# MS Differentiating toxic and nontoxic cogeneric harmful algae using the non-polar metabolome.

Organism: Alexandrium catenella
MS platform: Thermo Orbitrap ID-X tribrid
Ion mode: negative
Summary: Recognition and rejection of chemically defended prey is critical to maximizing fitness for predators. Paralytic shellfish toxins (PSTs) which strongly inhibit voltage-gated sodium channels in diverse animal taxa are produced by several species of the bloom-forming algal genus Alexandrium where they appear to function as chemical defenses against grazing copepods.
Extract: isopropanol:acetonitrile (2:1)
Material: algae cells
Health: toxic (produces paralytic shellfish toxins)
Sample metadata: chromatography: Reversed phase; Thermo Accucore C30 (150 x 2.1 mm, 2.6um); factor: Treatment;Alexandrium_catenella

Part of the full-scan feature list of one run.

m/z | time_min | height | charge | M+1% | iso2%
1071.715 | 6.42 | 1.9e5 | 1 | 84 | -
1001.543 | 6.42 | 1.4e5 | 1 | 80 | 39
763.609 | 6.42 | 9.7e4 | - | - | -
987.713 | 6.42 | 9.6e4 | - | - | -
368.998 | 6.42 | 9.3e4 | - | - | -
515.052 | 6.42 | 8.1e4 | - | - | -
883.613 | 6.42 | 8.0e4 | - | - | -
877.657 | 6.42 | 8.0e4 | - | - | -
1550.017 | 6.43 | 1.4e5 | 1 | 110 | 65
1025.586 | 6.43 | 1.3e5 | 1 | 78 | -
473.005 | 6.43 | 1.3e5 | - | - | -
1260.752 | 6.43 | 1.1e5 | - | - | -
1361.963 | 6.44 | 1.5e5 | 1 | 102 | -
1384.796 | 6.44 | 9.1e4 | 1 | 59 | -
365.004 | 6.44 | 8.4e4 | - | - | -
724.503 | 6.45 | 2.1e5 | - | - | -
911.684 | 6.45 | 2.1e5 | 1 | 53 | -
173.435 | 6.45 | 1.3e5 | - | - | -
969.524 | 6.45 | 9.8e4 | - | - | -
577.011 | 6.45 | 8.4e4 | - | - | -
719.532 | 6.46 | 3.6e5 | 1 | 46 | -
1000.700 | 6.46 | 2.9e5 | - | - | -
1210.005 | 6.46 | 2.0e5 | - | - | -
323.013 | 6.46 | 1.5e5 | - | - | -
348.992 | 6.46 | 7.6e4 | - | - | -
358.994 | 6.47 | 1.3e5 | - | - | -
1174.620 | 6.47 | 1.2e5 | 1 | 78 | -
427.021 | 6.47 | 8.6e4 | - | - | -
1167.797 | 6.47 | 7.9e4 | - | - | -
927.469 | 6.47 | 7.8e4 | - | - | -
1236.021 | 6.48 | 3.9e5 | 1 | 78 | 31
983.540 | 6.48 | 3.8e5 | 1 | 84 | -
939.694 | 6.48 | 2.3e5 | 1 | 55 | -
1045.721 | 6.48 | 1.6e5 | - | - | -
1520.104 | 6.48 | 1.5e5 | 1 | 131 | 89
750.518 | 6.48 | 1.4e5 | - | - | -
495.479 | 6.48 | 1.2e5 | - | - | -
593.082 | 6.48 | 1.1e5 | - | - | -
1115.703 | 6.48 | 1.1e5 | - | - | -
218.989 | 6.48 | 9.3e4 | - | - | -
